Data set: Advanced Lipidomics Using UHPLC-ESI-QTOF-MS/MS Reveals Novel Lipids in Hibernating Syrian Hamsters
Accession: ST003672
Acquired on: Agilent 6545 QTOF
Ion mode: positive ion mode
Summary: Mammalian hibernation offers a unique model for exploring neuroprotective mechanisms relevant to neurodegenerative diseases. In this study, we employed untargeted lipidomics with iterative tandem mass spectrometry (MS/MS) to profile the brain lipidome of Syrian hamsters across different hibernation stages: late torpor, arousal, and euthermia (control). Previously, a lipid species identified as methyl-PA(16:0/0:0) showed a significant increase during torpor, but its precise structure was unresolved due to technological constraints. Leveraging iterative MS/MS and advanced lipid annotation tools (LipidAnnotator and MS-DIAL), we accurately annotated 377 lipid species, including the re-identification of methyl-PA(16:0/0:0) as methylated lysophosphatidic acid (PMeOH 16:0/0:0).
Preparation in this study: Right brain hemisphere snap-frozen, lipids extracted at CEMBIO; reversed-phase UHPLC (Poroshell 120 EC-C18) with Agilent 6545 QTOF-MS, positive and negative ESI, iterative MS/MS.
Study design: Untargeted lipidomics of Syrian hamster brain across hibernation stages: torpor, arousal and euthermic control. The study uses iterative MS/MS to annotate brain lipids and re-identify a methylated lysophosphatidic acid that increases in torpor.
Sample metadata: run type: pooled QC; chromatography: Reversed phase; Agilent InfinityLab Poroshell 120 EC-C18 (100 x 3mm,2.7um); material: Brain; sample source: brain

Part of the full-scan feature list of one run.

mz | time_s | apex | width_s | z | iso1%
824.592 | 531 | 4.0e3 | 8 | 1 | 54
850.642 | 531 | 3.4e3 | 17 | - | -
126.111 | 531 | 1.6e3 | 106 | - | -
864.573 | 531 | 1.1e3 | 15 | - | -
892.503 | 531 | 8.3e2 | 7 | - | -
786.502 | 531 | 7.9e2 | 11 | - | -
788.526 | 532 | 5.1e3 | 7 | 1 | 54
784.665 | 532 | 1.6e3 | 11 | 1 | 50
805.584 | 532 | 1.0e3 | 9 | - | -
573.461 | 532 | 8.4e2 | 77 | - | -
810.700 | 532 | 7.6e2 | 23 | - | -
130.159 | 533 | 4.8e3 | 103 | - | -
810.503 | 533 | 2.7e3 | 10 | 1 | 46
638.607 | 533 | 9.6e2 | 19 | - | -
506.391 | 533 | 7.9e2 | 99 | - | -
794.507 | 534 | 3.2e3 | 9 | 1 | 41
190.941 | 534 | 9.9e2 | 27 | - | -
586.455 | 534 | 7.5e2 | 25 | - | -
285.229 | 535 | 3.2e3 | 100 | 1 | 24
822.600 | 535 | 1.9e3 | 14 | - | -
198.993 | 535 | 7.3e2 | 28 | - | -
621.520 | 536 | 4.4e3 | 18 | 1 | 48
156.138 | 536 | 3.6e3 | 107 | - | -
157.170 | 536 | 1.5e3 | 87 | - | -
563.467 | 536 | 1.1e3 | 18 | 1 | 53
558.426 | 536 | 8.8e2 | 93 | - | -
138.128 | 538 | 1.7e3 | 103 | - | -
585.445 | 538 | 1.4e3 | 23 | - | -
866.480 | 538 | 8.4e2 | 7 | - | -
793.595 | 539 | 5.5e3 | 12 | - | -
576.475 | 539 | 3.9e3 | 8 | 1 | 39
850.494 | 539 | 3.0e3 | 8 | 1 | 52
730.538 | 539 | 3.0e3 | 13 | - | -
391.350 | 539 | 1.1e3 | 81 | - | -
853.471 | 539 | 9.3e2 | 7 | - | -
226.134 | 539 | 8.6e2 | 78 | - | -
948.492 | 539 | 7.6e2 | 8 | 1 | 66
807.599 | 540 | 3.4e3 | 7 | - | -
742.573 | 540 | 3.1e3 | 11 | 1 | 52
956.438 | 540 | 1.7e3 | 8 | 1 | 63
744.491 | 540 | 1.2e3 | 11 | 1 | 54
762.482 | 540 | 1.1e3 | 8 | - | -
1098.010 | 540 | 1.1e3 | 7 | 1 | 70
808.484 | 540 | 9.3e2 | 6 | 1 | 54
910.631 | 540 | 8.5e2 | 11 | 1 | 64
1470.026 | 540 | 7.9e2 | 5 | 1 | 81
828.662 | 541 | 3.1e3 | 7 | 1 | 37
800.627 | 541 | 1.6e3 | 9 | - | -
1448.046 | 541 | 1.5e3 | 8 | 1 | 104
823.602 | 541 | 1.1e3 | 14 | - | -
880.653 | 541 | 8.9e2 | 14 | 1 | 72
830.638 | 542 | 5.8e3 | 7 | 1 | 56
790.568 | 542 | 2.9e3 | 4 | - | -
723.513 | 542 | 1.7e3 | 13 | - | -
639.613 | 542 | 1.5e3 | 15 | - | -
740.557 | 542 | 8.0e2 | 8 | - | -
896.648 | 542 | 7.6e2 | 7 | - | -
605.549 | 543 | 2.7e3 | 13 | 1 | 47
774.586 | 543 | 2.0e3 | 6 | - | -
850.607 | 543 | 1.4e3 | 7 | - | -
761.040 | 543 | 1.2e3 | 6 | - | -
752.602 | 543 | 1.1e3 | 11 | - | -
941.535 | 543 | 1.1e3 | 8 | 1 | 83
873.547 | 543 | 9.8e2 | 8 | - | -
706.540 | 543 | 9.0e2 | 8 | - | -
1126.840 | 543 | 8.7e2 | 5 | - | -
899.546 | 543 | 8.2e2 | 4 | - | -
861.585 | 544 | 3.7e3 | 7 | - | -
775.565 | 544 | 3.6e3 | 4 | - | -
1455.124 | 544 | 3.5e3 | 6 | 1 | 81
795.577 | 544 | 3.2e3 | 6 | - | -
811.546 | 544 | 1.9e3 | 9 | - | -
1477.106 | 544 | 1.6e3 | 6 | 1 | 88
847.561 | 544 | 1.4e3 | 6 | 2 | 89
917.593 | 544 | 1.3e3 | 8 | 1 | 59
857.571 | 544 | 1.1e3 | 9 | - | -
851.559 | 544 | 1.1e3 | 7 | 1 | 49
933.587 | 544 | 1.0e3 | 7 | 1 | 67
860.588 | 544 | 1.0e3 | 4 | - | -
826.562 | 544 | 9.2e2 | 11 | - | -
889.564 | 544 | 8.2e2 | 5 | - | -
104.107 | 545 | 8.5e3 | 9 | 1 | 6
806.567 | 545 | 2.7e3 | 11 | - | -
843.574 | 545 | 8.2e2 | 27 | - | -
816.564 | 545 | 8.1e2 | 9 | 1 | 62
1523.187 | 545 | 7.7e2 | 4 | - | -
1458.088 | 546 | 3.2e3 | 8 | 1 | 90
1118.887 | 546 | 1.2e3 | 4 | 2 | 127
1480.071 | 546 | 1.1e3 | 7 | 1 | 102
1502.067 | 546 | 8.4e2 | 5 | - | -
885.541 | 546 | 7.4e2 | 22 | - | -
1120.372 | 547 | 2.5e3 | 6 | 2 | 152
849.046 | 547 | 1.7e3 | 7 | 2 | 90
1216.329 | 547 | 7.5e2 | 6 | - | -
862.557 | 548 | 4.6e3 | 17 | 1 | 71
1487.651 | 548 | 1.2e3 | 5 | 1 | 104
1519.141 | 548 | 1.1e3 | 20 | - | -
1163.355 | 548 | 8.8e2 | 6 | - | -
776.064 | 548 | 8.7e2 | 8 | - | -
1121.854 | 549 | 4.6e3 | 8 | 2 | 135
1194.827 | 549 | 8.6e2 | 8 | 2 | 124
1164.338 | 549 | 8.3e2 | 6 | 2 | 99
1434.089 | 549 | 7.4e2 | 10 | 1 | 81
1500.595 | 549 | 7.2e2 | 6 | - | -
1481.140 | 550 | 3.1e3 | 10 | 1 | 85
1503.119 | 550 | 1.8e3 | 11 | 1 | 92
184.073 | 550 | 1.4e3 | 46 | - | -
920.557 | 550 | 1.3e3 | 17 | 1 | 46
1496.620 | 550 | 7.8e2 | 4 | 2 | 152
1217.314 | 550 | 7.5e2 | 9 | 2 | 126
1183.315 | 550 | 7.4e2 | 9 | 2 | 114
1123.338 | 551 | 6.7e3 | 8 | 2 | 113
745.562 | 551 | 3.5e3 | 8 | 2 | 81
851.648 | 551 | 3.3e3 | 12 | - | -
796.540 | 551 | 3.0e3 | 15 | 1 | 55
808.652 | 551 | 2.9e3 | 12 | 1 | 48
1490.618 | 551 | 2.2e3 | 7 | 1 | 63
850.530 | 551 | 1.4e3 | 12 | 2 | 101
1575.133 | 551 | 1.1e3 | 8 | - | -
1140.830 | 551 | 8.5e2 | 7 | 2 | 123
1195.824 | 551 | 7.6e2 | 13 | 2 | 124
1507.600 | 551 | 7.6e2 | 8 | 1 | 141
1142.314 | 552 | 1.7e3 | 9 | 2 | 139
854.535 | 552 | 1.3e3 | 14 | 1 | 52
1509.596 | 552 | 1.3e3 | 8 | 1 | 61
1163.312 | 552 | 9.8e2 | 6 | - | -
1131.322 | 552 | 8.1e2 | 8 | 2 | 120
1545.164 | 553 | 6.8e3 | 9 | 1 | 49
1528.069 | 553 | 6.7e3 | 9 | 1 | 103
600.325 | 553 | 2.5e3 | 20 | - | -
1566.138 | 553 | 1.2e3 | 11 | 1 | 95
936.552 | 553 | 1.2e3 | 14 | 1 | 45
944.499 | 553 | 1.0e3 | 15 | 1 | 62
778.048 | 553 | 1.0e3 | 10 | - | -
1528.577 | 553 | 9.0e2 | 6 | - | -
1517.582 | 553 | 8.7e2 | 5 | 1 | 78
1161.843 | 553 | 8.3e2 | 4 | - | -
864.551 | 554 | 5.5e3 | 12 | - | -
1500.081 | 554 | 3.6e3 | 10 | 1 | 90
852.655 | 554 | 2.3e3 | 13 | 1 | 48
848.555 | 554 | 1.1e3 | 10 | - | -
1529.163 | 554 | 8.6e2 | 7 | - | -
841.529 | 555 | 6.3e3 | 15 | 1 | 43
814.512 | 555 | 3.0e3 | 11 | 1 | 43
775.535 | 555 | 2.5e3 | 10 | - | -
1526.136 | 555 | 2.3e3 | 13 | 1 | 92
902.511 | 555 | 1.8e3 | 17 | 1 | 63
788.499 | 555 | 1.6e3 | 10 | 1 | 50
1522.061 | 555 | 1.4e3 | 9 | 1 | 88
884.538 | 555 | 1.3e3 | 24 | - | -
1524.110 | 555 | 1.2e3 | 9 | 1 | 119
1236.791 | 555 | 9.7e2 | 8 | - | -
1546.094 | 555 | 9.3e2 | 8 | 1 | 86
898.626 | 555 | 8.5e2 | 14 | - | -
1544.043 | 555 | 8.3e2 | 9 | 1 | 117
1161.294 | 555 | 8.1e2 | 6 | 2 | 124
770.613 | 556 | 4.2e3 | 10 | 1 | 49
164.128 | 556 | 8.0e2 | 11 | - | -
803.645 | 556 | 7.8e2 | 6 | - | -
892.522 | 556 | 7.6e2 | 13 | - | -
449.338 | 556 | 7.5e2 | 11 | - | -
1561.133 | 556 | 7.5e2 | 15 | 1 | 68
828.667 | 557 | 2.4e3 | 7 | 1 | 55
876.509 | 557 | 2.4e3 | 13 | 1 | 53
848.612 | 557 | 2.1e3 | 10 | 1 | 54
1540.095 | 557 | 1.2e3 | 10 | 1 | 96
1562.082 | 557 | 8.3e2 | 7 | 1 | 97
856.505 | 558 | 1.8e3 | 9 | 1 | 61
798.600 | 558 | 1.4e3 | 16 | 1 | 60
868.583 | 558 | 1.2e3 | 7 | 1 | 72
1568.161 | 559 | 6.2e3 | 7 | 1 | 93
807.068 | 559 | 1.5e3 | 7 | - | -
778.613 | 559 | 1.4e3 | 14 | - | -
1590.134 | 559 | 1.1e3 | 8 | 1 | 112
768.078 | 559 | 8.2e2 | 6 | - | -
720.553 | 559 | 8.0e2 | 9 | - | -
1136.342 | 559 | 7.7e2 | 4 | 2 | 156
752.594 | 560 | 7.2e3 | 10 | - | -
770.062 | 560 | 6.7e3 | 8 | 1 | 19
766.561 | 560 | 3.7e3 | 9 | 1 | 46
872.557 | 560 | 3.0e3 | 8 | 1 | 52
748.525 | 560 | 1.9e3 | 10 | - | -
1585.141 | 560 | 1.5e3 | 17 | 1 | 62
1491.181 | 560 | 1.5e3 | 7 | 1 | 88
1553.163 | 560 | 9.8e2 | 5 | 1 | 68
964.577 | 560 | 8.1e2 | 5 | - | -
1516.128 | 561 | 6.5e3 | 8 | 1 | 99
1532.101 | 561 | 3.2e3 | 9 | 1 | 94
1554.087 | 561 | 1.8e3 | 8 | 1 | 105
938.585 | 561 | 1.5e3 | 10 | 1 | 58
1460.103 | 561 | 9.5e2 | 7 | 1 | 66
1168.828 | 561 | 8.5e2 | 5 | - | -
941.560 | 561 | 7.9e2 | 6 | - | -
1186.849 | 561 | 7.3e2 | 5 | - | -
710.593 | 562 | 8.2e3 | 10 | 1 | 48
1668.190 | 562 | 1.3e3 | 7 | 1 | 101
1149.348 | 563 | 2.1e3 | 9 | 2 | 122
566.319 | 563 | 2.0e3 | 20 | 1 | 35
602.490 | 563 | 8.1e2 | 10 | - | -
1616.155 | 564 | 4.4e3 | 9 | 1 | 92
1199.354 | 564 | 2.3e3 | 10 | 2 | 137
626.340 | 564 | 9.4e2 | 19 | - | -
1529.638 | 564 | 8.6e2 | 9 | 1 | 65
1213.341 | 564 | 8.2e2 | 14 | - | -
1222.832 | 564 | 7.8e2 | 13 | 2 | 83
886.631 | 564 | 7.4e2 | 8 | - | -
1550.132 | 565 | 4.2e3 | 16 | - | -
1346.094 | 565 | 2.7e3 | 13 | 1 | 77
1188.334 | 565 | 1.2e3 | 16 | 2 | 148
743.541 | 565 | 1.0e3 | 21 | - | -
1206.347 | 565 | 8.4e2 | 12 | - | -
765.599 | 566 | 5.0e3 | 15 | - | -
1579.632 | 566 | 1.4e3 | 13 | 2 | 112
1624.137 | 566 | 8.6e2 | 13 | 1 | 109
1192.838 | 566 | 8.1e2 | 13 | - | -
772.079 | 567 | 4.7e3 | 14 | 2 | 59
877.664 | 567 | 4.3e3 | 16 | 1 | 56
1182.853 | 567 | 1.2e3 | 12 | - | -
1526.652 | 567 | 1.1e3 | 9 | 1 | 69
1215.838 | 567 | 7.9e2 | 14 | 2 | 177
1572.116 | 568 | 2.7e3 | 15 | 1 | 82
1204.851 | 568 | 1.9e3 | 12 | 2 | 82
1203.357 | 568 | 1.3e3 | 12 | 2 | 145
1568.127 | 568 | 1.1e3 | 5 | 2 | 141
1191.336 | 568 | 8.4e2 | 14 | 2 | 129
692.522 | 569 | 1.6e3 | 12 | 1 | 38
1559.122 | 569 | 1.6e3 | 17 | - | -
1235.334 | 569 | 1.5e3 | 12 | 2 | 124
760.095 | 569 | 1.2e3 | 6 | - | -
1584.636 | 569 | 1.1e3 | 10 | 1 | 80
1596.640 | 569 | 9.1e2 | 9 | - | -
1211.348 | 569 | 8.4e2 | 11 | 2 | 133
1616.625 | 569 | 8.3e2 | 8 | - | -
1532.138 | 569 | 8.0e2 | 8 | - | -
771.577 | 570 | 4.6e3 | 15 | - | -
1551.133 | 570 | 4.2e3 | 16 | - | -
1551.622 | 570 | 1.5e3 | 12 | 1 | 86
1536.131 | 570 | 1.1e3 | 17 | 1 | 94
1636.115 | 570 | 8.9e2 | 10 | 2 | 149
1582.128 | 570 | 7.7e2 | 10 | 1 | 90
1620.188 | 571 | 1.4e3 | 13 | 1 | 105
1205.849 | 571 | 1.3e3 | 12 | - | -
1256.330 | 571 | 1.2e3 | 14 | 2 | 133
1183.354 | 571 | 1.2e3 | 12 | 2 | 84
1212.350 | 571 | 1.0e3 | 13 | - | -
1182.352 | 571 | 9.2e2 | 11 | - | -
706.574 | 571 | 8.4e2 | 11 | - | -
540.303 | 572 | 5.2e3 | 33 | 1 | 31
759.627 | 572 | 2.1e3 | 19 | - | -
1199.329 | 572 | 1.5e3 | 6 | - | -
1216.854 | 572 | 1.4e3 | 14 | - | -
773.082 | 572 | 1.2e3 | 12 | - | -
1217.355 | 572 | 9.8e2 | 14 | - | -
1560.118 | 572 | 8.4e2 | 23 | - | -
1177.832 | 572 | 8.0e2 | 5 | 2 | 94
601.328 | 572 | 7.9e2 | 32 | - | -
1557.123 | 572 | 7.7e2 | 9 | 2 | 128
886.550 | 572 | 7.6e2 | 20 | - | -
1528.131 | 573 | 4.8e3 | 9 | 1 | 95
822.561 | 573 | 3.4e3 | 18 | 1 | 67
876.541 | 573 | 2.5e3 | 16 | 2 | 108
928.526 | 573 | 1.8e3 | 21 | 1 | 70
803.562 | 573 | 1.6e3 | 18 | 2 | 87
775.545 | 573 | 1.5e3 | 13 | - | -
962.567 | 573 | 1.2e3 | 22 | 1 | 64
946.572 | 574 | 1.5e3 | 21 | 1 | 58
880.550 | 574 | 1.5e3 | 19 | 1 | 62
970.515 | 574 | 1.4e3 | 9 | - | -
1212.843 | 574 | 1.0e3 | 14 | 1 | 67
1558.630 | 574 | 7.8e2 | 13 | - | -
757.622 | 575 | 7.4e3 | 17 | 1 | 52
752.559 | 575 | 6.6e3 | 11 | 1 | 43
759.523 | 575 | 2.2e3 | 10 | - | -
882.597 | 575 | 1.2e3 | 12 | 1 | 67
883.520 | 575 | 7.4e2 | 9 | - | -
890.566 | 576 | 6.2e3 | 14 | 1 | 46
918.670 | 576 | 3.7e3 | 13 | 1 | 76
840.526 | 576 | 3.4e3 | 21 | - | -
1189.335 | 576 | 1.7e3 | 20 | 2 | 108
889.566 | 576 | 1.7e3 | 10 | - | -
867.545 | 577 | 7.1e3 | 13 | 1 | 46
685.435 | 577 | 3.2e3 | 10 | 1 | 45
748.525 | 577 | 2.3e3 | 13 | 1 | 56
826.608 | 577 | 1.5e3 | 23 | 1 | 73
1568.152 | 577 | 1.3e3 | 10 | 1 | 106
708.511 | 577 | 1.1e3 | 11 | 1 | 58
680.480 | 578 | 5.0e3 | 12 | 1 | 47
737.539 | 578 | 3.4e3 | 13 | - | -
801.556 | 578 | 1.7e3 | 28 | 1 | 52
766.575 | 578 | 1.1e3 | 17 | - | -
1585.603 | 578 | 7.9e2 | 6 | 1 | 66
1596.094 | 579 | 6.8e3 | 7 | 1 | 108
796.076 | 579 | 2.2e3 | 12 | - | -
810.045 | 579 | 2.1e3 | 8 | - | -
1216.310 | 579 | 1.1e3 | 6 | 2 | 142
779.606 | 579 | 9.9e2 | 41 | - | -
1612.080 | 579 | 8.2e2 | 8 | 2 | 147
1205.318 | 579 | 7.3e2 | 6 | 2 | 104
784.526 | 580 | 2.2e3 | 9 | 1 | 52
570.545 | 580 | 1.4e3 | 15 | - | -
1623.573 | 580 | 9.2e2 | 6 | 1 | 88
602.490 | 580 | 8.1e2 | 16 | - | -
918.521 | 581 | 3.5e3 | 14 | 1 | 49
804.622 | 581 | 2.0e3 | 13 | 1 | 57
934.510 | 581 | 1.1e3 | 17 | 1 | 62
1582.103 | 581 | 1.1e3 | 12 | 1 | 111
1601.588 | 581 | 1.0e3 | 6 | 1 | 65
1625.094 | 581 | 7.9e2 | 5 | 1 | 133
823.597 | 581 | 7.8e2 | 8 | - | -
1591.091 | 581 | 7.4e2 | 4 | - | -
1628.063 | 582 | 6.2e3 | 8 | 1 | 107
1243.283 | 582 | 1.1e3 | 10 | 2 | 156
1628.566 | 582 | 1.0e3 | 7 | 1 | 89
1478.113 | 582 | 9.8e2 | 12 | 1 | 82
747.573 | 582 | 8.9e2 | 15 | - | -
1650.549 | 582 | 8.5e2 | 6 | 1 | 85
830.509 | 583 | 7.9e3 | 9 | 1 | 50
1650.045 | 583 | 4.7e3 | 9 | 1 | 104
746.613 | 583 | 2.2e3 | 12 | - | -
804.665 | 583 | 1.6e3 | 10 | 1 | 62
651.534 | 583 | 1.2e3 | 12 | 1 | 48
1604.086 | 583 | 9.6e2 | 8 | 1 | 76
1617.078 | 583 | 7.4e2 | 4 | 2 | 133
879.510 | 583 | 7.4e2 | 18 | - | -
768.593 | 584 | 5.5e3 | 10 | 1 | 47
1600.126 | 584 | 4.4e3 | 9 | 1 | 97
798.599 | 584 | 2.4e3 | 12 | 1 | 57
876.510 | 584 | 1.2e3 | 17 | 1 | 53
747.612 | 585 | 2.4e3 | 10 | - | -
1622.108 | 585 | 2.4e3 | 12 | 1 | 104
783.639 | 585 | 2.1e3 | 6 | - | -
852.492 | 585 | 1.1e3 | 12 | - | -
1526.111 | 585 | 8.8e2 | 12 | 1 | 108
738.542 | 586 | 3.2e3 | 19 | 1 | 42
878.507 | 586 | 1.5e3 | 16 | - | -
800.660 | 586 | 1.1e3 | 12 | 1 | 66
1024.466 | 586 | 9.6e2 | 18 | 1 | 59
944.515 | 586 | 9.0e2 | 21 | - | -
856.654 | 586 | 7.7e2 | 9 | - | -
894.477 | 586 | 7.6e2 | 11 | - | -
732.592 | 587 | 8.3e3 | 12 | 1 | 43
824.556 | 587 | 7.4e3 | 21 | 1 | 47
1510.083 | 587 | 3.9e3 | 10 | 1 | 93
1572.190 | 587 | 2.8e3 | 11 | 1 | 94
1532.065 | 587 | 2.1e3 | 11 | 1 | 97
1504.129 | 587 | 1.5e3 | 11 | 1 | 92
1554.049 | 587 | 1.4e3 | 8 | 1 | 92
711.537 | 587 | 1.1e3 | 11 | 1 | 56
1576.030 | 587 | 1.1e3 | 8 | 1 | 117
822.553 | 587 | 1.1e3 | 6 | 2 | 77
791.642 | 587 | 1.0e3 | 15 | - | -
754.572 | 587 | 9.1e2 | 23 | - | -
921.496 | 587 | 8.3e2 | 15 | 1 | 67
1602.139 | 588 | 4.4e3 | 11 | 1 | 82
950.597 | 588 | 2.9e3 | 11 | 1 | 54
866.543 | 588 | 9.5e2 | 16 | - | -
756.492 | 588 | 9.2e2 | 12 | - | -
1548.093 | 588 | 8.0e2 | 7 | 1 | 91
893.559 | 589 | 2.4e3 | 15 | 1 | 52
598.588 | 589 | 2.2e3 | 11 | 1 | 48
1646.109 | 589 | 1.3e3 | 7 | 1 | 93
807.575 | 589 | 1.1e3 | 15 | - | -
540.535 | 589 | 1.0e3 | 12 | - | -
906.635 | 589 | 7.9e2 | 6 | - | -
762.502 | 590 | 6.6e3 | 14 | 1 | 45
754.617 | 590 | 2.4e3 | 13 | - | -
1528.127 | 590 | 1.7e3 | 10 | 1 | 97
1551.114 | 590 | 8.3e2 | 6 | - | -
835.052 | 590 | 7.7e2 | 8 | - | -
820.583 | 591 | 4.0e3 | 10 | 2 | 61
1596.191 | 591 | 3.3e3 | 9 | 1 | 92
813.672 | 591 | 3.0e3 | 12 | - | -
1570.174 | 591 | 1.4e3 | 11 | 1 | 108
844.506 | 591 | 1.4e3 | 13 | - | -
825.612 | 591 | 1.3e3 | 12 | - | -
876.622 | 591 | 1.2e3 | 12 | 1 | 49
863.555 | 591 | 7.7e2 | 32 | - | -
1620.191 | 592 | 2.6e3 | 8 | 1 | 103
872.574 | 592 | 1.0e3 | 10 | - | -
924.015 | 592 | 9.7e2 | 116 | - | -
577.518 | 592 | 8.8e2 | 13 | - | -
808.075 | 592 | 8.7e2 | 12 | - | -
917.563 | 593 | 3.4e3 | 11 | 1 | 53
940.580 | 593 | 3.0e3 | 11 | 1 | 50
1530.136 | 593 | 9.0e2 | 9 | - | -
234.185 | 593 | 7.9e2 | 20 | - | -
914.585 | 594 | 4.3e3 | 11 | 1 | 61
568.334 | 594 | 1.6e3 | 10 | 1 | 35
688.523 | 594 | 1.3e3 | 24 | 1 | 46
874.571 | 594 | 1.3e3 | 12 | - | -
845.508 | 594 | 8.2e2 | 13 | - | -
741.599 | 595 | 9.8e2 | 41 | - | -
628.356 | 595 | 7.9e2 | 10 | - | -
892.539 | 595 | 7.8e2 | 10 | - | -
228.178 | 595 | 7.7e2 | 89 | - | -
745.620 | 596 | 1.6e3 | 11 | - | -
978.539 | 596 | 9.3e2 | 13 | 1 | 62
856.505 | 597 | 1.1e3 | 24 | 1 | 58
1020.528 | 597 | 8.3e2 | 11 | - | -
868.545 | 597 | 8.1e2 | 4 | - | -
